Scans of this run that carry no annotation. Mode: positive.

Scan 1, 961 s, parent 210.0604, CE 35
Mass & rel. int. \\
86.9982 & 2 \\
104.9692 & 14 \\
120.9277 & 4 \\
122.9001 & 3 \\
138.8278 & 5 \\
146.9836 & 2 \\
193.0210 & 100 \\
194.0070 & 9 \\

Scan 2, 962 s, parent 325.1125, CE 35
Mass & rel. int. \\
212.1294 & 3 \\
268.1195 & 100 \\
269.2314 & 23 \\

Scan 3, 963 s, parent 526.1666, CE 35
Mass & rel. int. \\
286.2505 & 5 \\
293.9360 & 6 \\
303.8554 & 7 \\
333.8843 & 5 \\
351.2191 & 24 \\
354.3114 & 32 \\
364.0950 & 6 \\
365.1373 & 5 \\
380.9568 & 8 \\
425.1821 & 17 \\
427.9025 & 100 \\
434.0754 & 9 \\
481.1898 & 13 \\
506.1359 & 25 \\

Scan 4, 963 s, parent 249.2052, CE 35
Mass & rel. int. \\
100.9381 & 8 \\
116.8940 & 11 \\
133.1317 & 3 \\
151.0808 & 5 \\
160.9821 & 4 \\
173.0929 & 100 \\
174.9394 & 11 \\
186.9736 & 3 \\
189.1013 & 5 \\
193.2073 & 3 \\
197.0036 & 2 \\
202.9348 & 14 \\
212.8756 & 7 \\
220.9185 & 5 \\
231.0089 & 62 \\
232.1232 & 16 \\

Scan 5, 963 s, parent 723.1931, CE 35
Mass & rel. int. \\
299.2472 & 49 \\
368.7116 & 23 \\
381.1666 & 84 \\
462.2855 & 42 \\
530.7111 & 100 \\

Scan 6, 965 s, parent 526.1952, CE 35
Mass & rel. int. \\
275.0529 & 19 \\
316.1612 & 14 \\
332.9800 & 44 \\
333.8881 & 12 \\
349.8893 & 33 \\
354.0610 & 51 \\
355.2965 & 41 \\
364.2708 & 58 \\
365.1556 & 53 \\
391.7293 & 54 \\
397.1014 & 18 \\
405.8706 & 100 \\
422.4885 & 60 \\
427.9963 & 86 \\
506.3776 & 29 \\
508.0322 & 17 \\

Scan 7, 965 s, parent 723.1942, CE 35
Mass & rel. int. \\
363.1799 & 28 \\
380.7983 & 100 \\
499.1628 & 21 \\
513.3788 & 20 \\
515.7084 & 23 \\
561.1042 & 20 \\

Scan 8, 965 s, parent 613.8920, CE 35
Mass & rel. int. \\
355.1981 & 100 \\
358.3106 & 43 \\
421.3406 & 17 \\
422.0216 & 18 \\
432.1580 & 30 \\
465.9379 & 17 \\
479.9604 & 30 \\
484.1579 & 49 \\
485.0933 & 12 \\
504.2043 & 30 \\
505.3190 & 31 \\
595.3837 & 14 \\

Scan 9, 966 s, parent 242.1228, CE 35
Mass & rel. int. \\
70.0171 & 2 \\
83.9637 & 21 \\
85.0367 & 3 \\
97.9929 & 5 \\
128.0102 & 20 \\
128.9595 & 6 \\
144.0440 & 18 \\
145.1633 & 3 \\
158.0674 & 4 \\
168.1259 & 3 \\
183.0138 & 6 \\
188.9595 & 15 \\
196.0205 & 71 \\
197.0490 & 35 \\
198.0893 & 3 \\
200.1178 & 3 \\
201.0173 & 4 \\
205.2175 & 4 \\
206.2048 & 6 \\
206.8981 & 12 \\
214.1351 & 4 \\
223.8901 & 100 \\
224.8430 & 50 \\

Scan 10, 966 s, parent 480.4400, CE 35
Mass & rel. int. \\
253.7917 & 19 \\
262.1645 & 40 \\
266.0828 & 43 \\
275.8560 & 13 \\
279.1055 & 21 \\
283.3066 & 26 \\
307.1869 & 38 \\
315.1274 & 30 \\
315.8083 & 47 \\
317.2412 & 26 \\
318.0551 & 100 \\
351.2170 & 84 \\
355.8765 & 18 \\
362.0599 & 21 \\
381.9442 & 20 \\
383.9605 & 37 \\
392.3004 & 46 \\
421.1333 & 92 \\
426.2224 & 19 \\
433.9568 & 21 \\
437.3139 & 36 \\
444.8205 & 24 \\
460.4684 & 34 \\
461.7597 & 51 \\

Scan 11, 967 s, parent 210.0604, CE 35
Mass & rel. int. \\
174.9366 & 6 \\
192.8416 & 100 \\

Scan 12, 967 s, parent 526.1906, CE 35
Mass & rel. int. \\
273.9338 & 11 \\
300.1882 & 11 \\
333.8968 & 11 \\
353.0740 & 17 \\
354.1240 & 60 \\
364.3727 & 18 \\
379.8612 & 11 \\
391.0318 & 7 \\
392.1739 & 16 \\
396.9786 & 11 \\
407.0903 & 11 \\
413.8003 & 12 \\
424.7517 & 34 \\
428.0762 & 100 \\
485.1841 & 20 \\
490.1973 & 10 \\
507.8646 & 21 \\

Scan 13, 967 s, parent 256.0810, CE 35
Mass & rel. int. \\
123.9237 & 100 \\
130.0479 & 2 \\
212.1299 & 2 \\
238.0335 & 4 \\

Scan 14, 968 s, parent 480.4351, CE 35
Mass & rel. int. \\
188.8086 & 11 \\
196.8485 & 11 \\
276.8207 & 11 \\
286.9814 & 7 \\
288.0399 & 10 \\
303.1017 & 6 \\
304.9940 & 13 \\
317.9445 & 100 \\
319.0696 & 17 \\
348.3070 & 18 \\
373.1637 & 7 \\
382.1586 & 7 \\
383.0468 & 34 \\
393.0585 & 25 \\
396.2890 & 10 \\
399.8617 & 7 \\
406.9261 & 23 \\
408.1720 & 14 \\
419.1712 & 19 \\
419.7820 & 8 \\
434.0658 & 22 \\
436.3108 & 35 \\
437.1705 & 18 \\
451.0639 & 3 \\
461.7999 & 21 \\
462.4292 & 28 \\
463.1968 & 10 \\

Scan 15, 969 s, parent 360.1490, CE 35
Mass & rel. int. \\
126.9457 & 6 \\
145.0075 & 3 \\
162.9163 & 3 \\
180.0164 & 5 \\
198.0410 & 7 \\
258.9005 & 3 \\
276.2888 & 6 \\
288.9001 & 21 \\
306.8398 & 15 \\
324.1495 & 19 \\
324.8631 & 100 \\
341.9148 & 10 \\
342.7825 & 88 \\

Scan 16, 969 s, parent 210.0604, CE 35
Mass & rel. int. \\
175.0001 & 5 \\
192.8737 & 100 \\

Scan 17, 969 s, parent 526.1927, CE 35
Mass & rel. int. \\
198.1455 & 20 \\
248.2371 & 10 \\
272.1080 & 10 \\
289.8537 & 12 \\
303.9496 & 10 \\
321.1298 & 11 \\
352.1323 & 9 \\
354.8350 & 40 \\
365.2124 & 100 \\
383.9706 & 27 \\
392.4101 & 17 \\
397.1549 & 14 \\
409.2649 & 16 \\
428.0632 & 28 \\
430.1364 & 24 \\
472.8273 & 18 \\
484.8750 & 9 \\
508.4113 & 32 \\

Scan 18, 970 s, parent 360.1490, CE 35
Mass & rel. int. \\
126.8864 & 4 \\
145.0511 & 3 \\
162.8161 & 5 \\
180.0664 & 8 \\
198.1496 & 7 \\
258.8449 & 3 \\
288.1834 & 2 \\
288.9312 & 15 \\
305.9204 & 4 \\
306.8254 & 11 \\
324.2107 & 40 \\
325.0174 & 100 \\
342.2843 & 46 \\
342.9463 & 60 \\

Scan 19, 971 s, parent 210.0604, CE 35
Mass & rel. int. \\
174.9841 & 5 \\
192.8472 & 100 \\

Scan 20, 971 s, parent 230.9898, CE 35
Mass & rel. int. \\
70.0001 & 13 \\
110.8904 & 35 \\
113.9423 & 10 \\
119.0140 & 11 \\
126.0520 & 8 \\
129.9229 & 16 \\
142.0329 & 20 \\
142.9909 & 49 \\
144.9827 & 17 \\
146.9816 & 23 \\
153.1719 & 10 \\
156.9835 & 23 \\
158.9718 & 100 \\
168.0109 & 15 \\
168.9619 & 17 \\
170.9217 & 25 \\
183.9997 & 43 \\
184.9630 & 57 \\
186.9608 & 21 \\
189.1511 & 11 \\
189.9691 & 9 \\
194.2283 & 11 \\
201.9865 & 12 \\
203.0333 & 31 \\
212.2035 & 68 \\
213.0352 & 82 \\
214.0558 & 75 \\
222.2100 & 8 \\

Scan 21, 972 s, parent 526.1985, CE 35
Mass & rel. int. \\
254.0625 & 10 \\
274.2899 & 30 \\
300.1706 & 32 \\
347.0473 & 59 \\
350.0478 & 21 \\
363.1611 & 53 \\
363.9625 & 18 \\
364.9033 & 22 \\
366.2845 & 8 \\
370.2016 & 46 \\
384.0768 & 42 \\
391.1383 & 100 \\
392.0929 & 26 \\
397.1316 & 31 \\
427.8691 & 59 \\
464.4026 & 17 \\
472.7242 & 17 \\
507.8745 & 54 \\
508.5331 & 36 \\

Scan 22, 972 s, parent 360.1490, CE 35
Mass & rel. int. \\
127.0943 & 3 \\
144.8670 & 3 \\
162.9309 & 4 \\
179.9043 & 5 \\
197.9650 & 5 \\
258.7734 & 5 \\
288.8566 & 16 \\
306.1885 & 2 \\
306.8241 & 13 \\
324.1858 & 24 \\
325.0042 & 100 \\
341.1404 & 3 \\
342.2973 & 21 \\
342.9633 & 73 \\

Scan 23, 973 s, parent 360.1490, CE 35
Mass & rel. int. \\
150.8544 & 3 \\
163.0264 & 5 \\
164.1788 & 4 \\
166.8845 & 3 \\
181.0493 & 6 \\
197.9715 & 3 \\
198.9196 & 8 \\
252.9203 & 4 \\
255.0084 & 4 \\
259.3186 & 6 \\
260.0413 & 8 \\
263.0419 & 3 \\
265.1640 & 3 \\
271.1518 & 11 \\
283.2104 & 3 \\
289.8848 & 18 \\
298.9557 & 5 \\
304.8878 & 6 \\
307.0866 & 4 \\
307.9214 & 7 \\
315.1226 & 6 \\
317.1535 & 26 \\
323.3925 & 5 \\
324.8804 & 25 \\
325.7750 & 100 \\
343.2872 & 88 \\
344.0772 & 63 \\
351.7458 & 5 \\

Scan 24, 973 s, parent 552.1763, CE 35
Mass & rel. int. \\
249.2668 & 69 \\
277.3218 & 28 \\
297.8467 & 46 \\
328.1177 & 17 \\
332.1143 & 15 \\
337.1207 & 21 \\
360.2654 & 17 \\
371.0356 & 46 \\
371.8535 & 41 \\
394.9380 & 30 \\
401.3493 & 19 \\
417.9753 & 48 \\
444.3423 & 25 \\
454.0695 & 60 \\
461.9117 & 19 \\
498.8895 & 85 \\
506.0583 & 23 \\
507.4286 & 70 \\
515.3416 & 27 \\
534.0717 & 100 \\

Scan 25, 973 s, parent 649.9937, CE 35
Mass & rel. int. \\
307.9788 & 100 \\
596.1553 & 46 \\
645.5084 & 43 \\

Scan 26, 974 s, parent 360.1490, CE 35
Mass & rel. int. \\
127.0300 & 2 \\
144.9617 & 4 \\
163.9997 & 3 \\
167.1160 & 7 \\
169.0052 & 3 \\
179.8777 & 2 \\
181.8496 & 5 \\
193.0573 & 2 \\
211.0715 & 5 \\
240.2112 & 3 \\
255.2022 & 2 \\
263.0189 & 3 \\
271.0471 & 9 \\
273.0442 & 5 \\
281.0410 & 3 \\
289.8344 & 9 \\
296.9795 & 3 \\
302.0163 & 2 \\
314.9094 & 7 \\
317.1801 & 17 \\
325.6595 & 100 \\
331.0376 & 3 \\
333.0095 & 4 \\
342.7335 & 29 \\
343.7940 & 90 \\

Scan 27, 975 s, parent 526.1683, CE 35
Mass & rel. int. \\
242.8949 & 5 \\
272.0940 & 7 \\
274.2178 & 6 \\
327.2813 & 6 \\
345.8575 & 9 \\
347.2217 & 6 \\
350.3640 & 11 \\
354.8006 & 10 \\
364.1890 & 4 \\
370.2553 & 11 \\
373.8820 & 6 \\
379.0759 & 8 \\
381.8914 & 3 \\
383.1357 & 3 \\
392.3182 & 9 \\
412.3057 & 3 \\
413.9393 & 4 \\
426.9908 & 6 \\
427.9984 & 100 \\
468.8633 & 11 \\
485.1958 & 8 \\
490.6567 & 11 \\
508.2445 & 10 \\

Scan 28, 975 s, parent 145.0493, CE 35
Mass & rel. int. \\
98.9449 & 25 \\
126.8935 & 100 \\

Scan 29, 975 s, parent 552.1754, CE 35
Mass & rel. int. \\
313.0125 & 22 \\
345.1236 & 16 \\
366.3234 & 53 \\
372.2653 & 73 \\
374.2536 & 18 \\
378.3315 & 35 \\
405.1179 & 26 \\
418.0557 & 100 \\
444.9625 & 19 \\
446.8823 & 66 \\
454.4452 & 41 \\
456.0610 & 21 \\
461.1105 & 88 \\
505.7114 & 29 \\
533.4338 & 18 \\
534.9815 & 36 \\

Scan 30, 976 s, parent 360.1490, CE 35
Mass & rel. int. \\
145.1617 & 3 \\
163.0189 & 4 \\
180.1562 & 3 \\
180.8800 & 6 \\
198.0306 & 4 \\
199.1187 & 3 \\
200.9493 & 2 \\
210.9872 & 5 \\
212.9109 & 2 \\
214.1447 & 4 \\
259.7231 & 6 \\
263.0422 & 8 \\
271.0465 & 31 \\
289.7854 & 30 \\
296.8795 & 3 \\
307.3163 & 26 \\
308.1005 & 18 \\
315.0569 & 3 \\
316.9933 & 29 \\
326.1449 & 57 \\
328.8409 & 3 \\
331.0195 & 4 \\
333.2479 & 9 \\
339.9868 & 2 \\
340.8307 & 3 \\
343.0977 & 62 \\
343.9201 & 100 \\
349.7175 & 4 \\

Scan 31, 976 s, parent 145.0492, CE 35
Mass & rel. int. \\
98.9241 & 24 \\
126.8969 & 100 \\

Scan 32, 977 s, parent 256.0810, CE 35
Mass & rel. int. \\
123.9241 & 100 \\
130.1586 & 3 \\
196.1327 & 2 \\
210.1806 & 4 \\
212.0949 & 3 \\
228.0594 & 2 \\
238.0970 & 4 \\

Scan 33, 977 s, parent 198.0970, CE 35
Mass & rel. int. \\
66.9480 & 20 \\
68.9903 & 46 \\
72.0013 & 28 \\
78.9630 & 13 \\
80.9656 & 59 \\
82.9810 & 99 \\
84.9572 & 10 \\
85.9193 & 19 \\
92.9456 & 43 \\
94.9854 & 48 \\
96.9586 & 100 \\
99.9822 & 33 \\
106.9695 & 56 \\
109.0063 & 12 \\
110.0146 & 12 \\
111.0490 & 45 \\
114.0499 & 34 \\
120.9767 & 55 \\
123.0043 & 10 \\
124.9375 & 15 \\
128.1025 & 36 \\
135.1068 & 13 \\
138.0227 & 10 \\
139.0279 & 11 \\
156.0882 & 19 \\
163.0324 & 30 \\
180.0103 & 91 \\
180.9261 & 13 \\

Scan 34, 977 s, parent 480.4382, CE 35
Mass & rel. int. \\
179.1729 & 25 \\
266.1912 & 33 \\
274.9830 & 19 \\
289.0942 & 49 \\
303.0479 & 23 \\
307.0060 & 100 \\
317.2222 & 27 \\
318.1490 & 15 \\
325.9214 & 16 \\
333.2917 & 30 \\
341.1047 & 16 \\
346.3222 & 68 \\
351.0868 & 52 \\
360.9060 & 19 \\
361.6935 & 75 \\
363.2245 & 21 \\
382.2937 & 15 \\
420.9702 & 52 \\
433.7537 & 21 \\
434.6654 & 14 \\
436.2112 & 49 \\
438.1866 & 39 \\
439.1418 & 15 \\
461.4973 & 15 \\
462.2994 & 74 \\
463.3234 & 10 \\

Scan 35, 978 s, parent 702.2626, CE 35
Mass & rel. int. \\
361.9236 & 12 \\
422.7628 & 15 \\
469.9930 & 8 \\
491.7479 & 22 \\
510.0710 & 10 \\
512.1177 & 13 \\
535.9892 & 100 \\
567.9828 & 24 \\
658.3769 & 14 \\
665.8309 & 7 \\

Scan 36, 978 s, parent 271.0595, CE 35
Mass & rel. int. \\
94.8578 & 1 \\
118.9966 & 5 \\
120.8454 & 2 \\
138.8383 & 2 \\
144.9524 & 2 \\
147.0789 & 1 \\
152.9484 & 42 \\
154.0789 & 3 \\
162.9771 & 1 \\
173.2122 & 1 \\
176.7903 & 1 \\
185.0544 & 1 \\
187.1064 & 2 \\
203.0256 & 12 \\
211.1859 & 2 \\
224.9346 & 8 \\
229.1022 & 12 \\
229.9509 & 8 \\
243.0646 & 4 \\
252.2233 & 5 \\
253.0818 & 14 \\
254.1823 & 1 \\
262.8589 & 2 \\
271.0612 & 100 \\

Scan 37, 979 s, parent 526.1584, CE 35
Mass & rel. int. \\
213.0607 & 39 \\
244.1532 & 14 \\
282.0012 & 13 \\
288.9430 & 19 \\
300.1417 & 96 \\
333.8504 & 22 \\
355.2510 & 99 \\
364.0475 & 47 \\
391.8947 & 77 \\
397.0562 & 55 \\
422.0380 & 43 \\
428.1143 & 100 \\
506.5899 & 25 \\
507.7446 & 33 \\

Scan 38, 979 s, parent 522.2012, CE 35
Mass & rel. int. \\
156.8208 & 4 \\
180.1067 & 9 \\
245.1559 & 6 \\
287.1633 & 5 \\
288.7708 & 11 \\
302.0084 & 4 \\
306.7372 & 4 \\
324.2774 & 14 \\
324.9879 & 100 \\
330.0958 & 8 \\
331.2712 & 6 \\
341.9557 & 4 \\
342.7876 & 24 \\
348.1085 & 8 \\
404.7325 & 4 \\
477.9337 & 6 \\
482.1929 & 4 \\
486.5083 & 20 \\
503.4697 & 4 \\
504.5850 & 44 \\
505.3102 & 4 \\

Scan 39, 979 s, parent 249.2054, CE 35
Mass & rel. int. \\
96.9580 & 3 \\
100.9269 & 8 \\
126.9032 & 2 \\
132.8603 & 3 \\
135.0338 & 2 \\
151.1281 & 3 \\
172.9417 & 100 \\
174.9908 & 5 \\
189.0129 & 2 \\
190.9647 & 2 \\
193.1474 & 2 \\
202.9013 & 5 \\
205.0347 & 4 \\
213.0078 & 5 \\
214.1286 & 5 \\
221.0541 & 4 \\
230.9487 & 51 \\
232.0332 & 25 \\

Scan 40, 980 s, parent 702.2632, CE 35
Mass & rel. int. \\
287.0129 & 49 \\
512.3248 & 85 \\
513.3963 & 64 \\
536.2164 & 100 \\
567.7637 & 51 \\
568.4059 & 51 \\

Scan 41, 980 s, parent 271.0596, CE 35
Mass & rel. int. \\
118.9634 & 10 \\
120.8391 & 7 \\
144.9883 & 10 \\
150.0808 & 2 \\
153.0232 & 100 \\
153.9961 & 4 \\
162.9912 & 5 \\
175.0711 & 2 \\
177.1800 & 4 \\
181.0721 & 3 \\
185.2159 & 2 \\
203.0982 & 30 \\
210.9329 & 9 \\
215.0542 & 3 \\
225.0612 & 16 \\
226.1921 & 6 \\
227.1440 & 4 \\
229.0106 & 35 \\
230.0397 & 11 \\
235.1148 & 4 \\
243.0388 & 16 \\
252.0641 & 23 \\
253.1140 & 23 \\
262.1230 & 4 \\

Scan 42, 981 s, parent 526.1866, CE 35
Mass & rel. int. \\
279.0526 & 12 \\
289.0519 & 16 \\
347.1715 & 38 \\
348.7015 & 11 \\
363.9710 & 32 \\
365.3290 & 9 \\
392.1596 & 58 \\
397.2601 & 45 \\
428.0369 & 100 \\

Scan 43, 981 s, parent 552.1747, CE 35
Mass & rel. int. \\
255.1018 & 14 \\
283.0921 & 21 \\
285.8417 & 14 \\
298.1725 & 12 \\
313.3074 & 21 \\
349.4028 & 17 \\
351.9327 & 15 \\
372.1653 & 25 \\
390.3279 & 9 \\
416.9198 & 17 \\
418.1934 & 100 \\
453.2076 & 10 \\
453.9535 & 33 \\
459.4605 & 27 \\
463.3926 & 11 \\
477.8087 & 23 \\
498.3959 & 35 \\
515.9742 & 10 \\
533.3004 & 64 \\
534.0338 & 9 \\
536.0982 & 9 \\

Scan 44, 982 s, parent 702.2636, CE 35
Mass & rel. int. \\
509.8807 & 88 \\
512.0859 & 100 \\
536.0953 & 72 \\
553.3417 & 65 \\

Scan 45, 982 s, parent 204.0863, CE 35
Mass & rel. int. \\
84.1035 & 7 \\
84.9242 & 14 \\
95.9199 & 27 \\
96.9591 & 6 \\
98.8731 & 7 \\
113.9345 & 72 \\
125.9170 & 61 \\
127.0530 & 7 \\
138.0124 & 27 \\
144.0085 & 16 \\
145.0460 & 32 \\
150.0116 & 11 \\
156.0108 & 22 \\
157.9628 & 26 \\
162.1301 & 7 \\
162.9765 & 10 \\
167.9543 & 100 \\
171.8616 & 5 \\
176.0557 & 7 \\
186.0196 & 72 \\
186.9811 & 22 \\
189.0775 & 2 \\

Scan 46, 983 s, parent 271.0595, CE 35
Mass & rel. int. \\
97.1014 & 2 \\
111.0736 & 3 \\
119.0677 & 5 \\
120.9649 & 9 \\
126.8692 & 4 \\
144.9277 & 6 \\
147.0484 & 4 \\
153.0370 & 100 \\
153.9508 & 5 \\
163.0221 & 2 \\
177.0956 & 7 \\
187.1049 & 5 \\
192.0444 & 3 \\
193.0064 & 3 \\
201.1431 & 5 \\
203.0808 & 28 \\
211.1797 & 5 \\
225.0530 & 15 \\
226.1787 & 6 \\
228.9563 & 33 \\
229.9192 & 9 \\
240.1187 & 3 \\
241.0278 & 4 \\
243.1514 & 9 \\
247.2595 & 3 \\
252.0459 & 23 \\
253.1564 & 23 \\
254.0538 & 5 \\

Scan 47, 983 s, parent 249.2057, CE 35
Mass & rel. int. \\
100.9537 & 10 \\
117.0288 & 12 \\
126.9119 & 3 \\
134.8641 & 2 \\
161.0568 & 3 \\
173.0729 & 100 \\
174.8629 & 7 \\
177.0250 & 2 \\
182.9378 & 2 \\
186.9209 & 3 \\
189.2220 & 3 \\
202.0628 & 3 \\
202.9484 & 7 \\
205.0197 & 6 \\
207.0206 & 2 \\
212.9559 & 6 \\
214.0611 & 4 \\
220.2146 & 3 \\
220.8683 & 3 \\
230.9257 & 55 \\
232.0233 & 37 \\

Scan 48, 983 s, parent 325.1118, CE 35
Mass & rel. int. \\
212.1071 & 3 \\
268.1456 & 100 \\
269.0952 & 23 \\
306.8643 & 3 \\

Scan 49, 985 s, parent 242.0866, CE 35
Mass & rel. int. \\
69.9939 & 3 \\
84.0321 & 21 \\
85.0446 & 3 \\
98.0395 & 3 \\
99.9234 & 2 \\
115.9841 & 2 \\
123.9982 & 2 \\
126.1009 & 3 \\
128.0632 & 34 \\
144.0530 & 18 \\
145.1838 & 3 \\
158.0927 & 3 \\
167.8149 & 5 \\
177.1107 & 2 \\
182.0415 & 5 \\
183.0208 & 3 \\
189.0175 & 13 \\
196.0918 & 100 \\
197.1112 & 21 \\
197.9835 & 4 \\
200.0827 & 5 \\
206.1244 & 3 \\
206.8938 & 9 \\
210.2066 & 2 \\
213.1198 & 4 \\
214.0145 & 2 \\
223.9882 & 72 \\
224.9171 & 30 \\

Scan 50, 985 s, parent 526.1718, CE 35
Mass & rel. int. \\
183.9878 & 39 \\
305.1832 & 93 \\
307.0219 & 31 \\
331.7553 & 49 \\
346.1728 & 80 \\
350.2085 & 20 \\
363.7988 & 92 \\
365.2010 & 20 \\
380.8763 & 28 \\
384.1325 & 20 \\
391.6700 & 24 \\
394.2037 & 100 \\
396.9401 & 79 \\
428.0052 & 73 \\
488.9619 & 83 \\

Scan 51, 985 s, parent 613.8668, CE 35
Mass & rel. int. \\
252.7138 & 21 \\
281.0909 & 16 \\
356.1262 & 20 \\
378.2213 & 15 \\
383.1047 & 34 \\
421.2820 & 24 \\
431.1491 & 12 \\
438.2219 & 37 \\
466.1865 & 14 \\
480.6693 & 44 \\
484.2243 & 100 \\
485.3144 & 33 \\
505.0190 & 15 \\
536.1378 & 18 \\
596.7300 & 84 \\
597.4369 & 9 \\

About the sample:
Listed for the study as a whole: Petroselinum crispum, blank sample
Mass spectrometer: LTQ-FT (Thermo Fisher Scientific)
Sample: cultivar: Paramount; tissue: shoot; treatment: greenhouse grown; organism: Petroselinum crispum
Title: LC-MS analysis of parsley
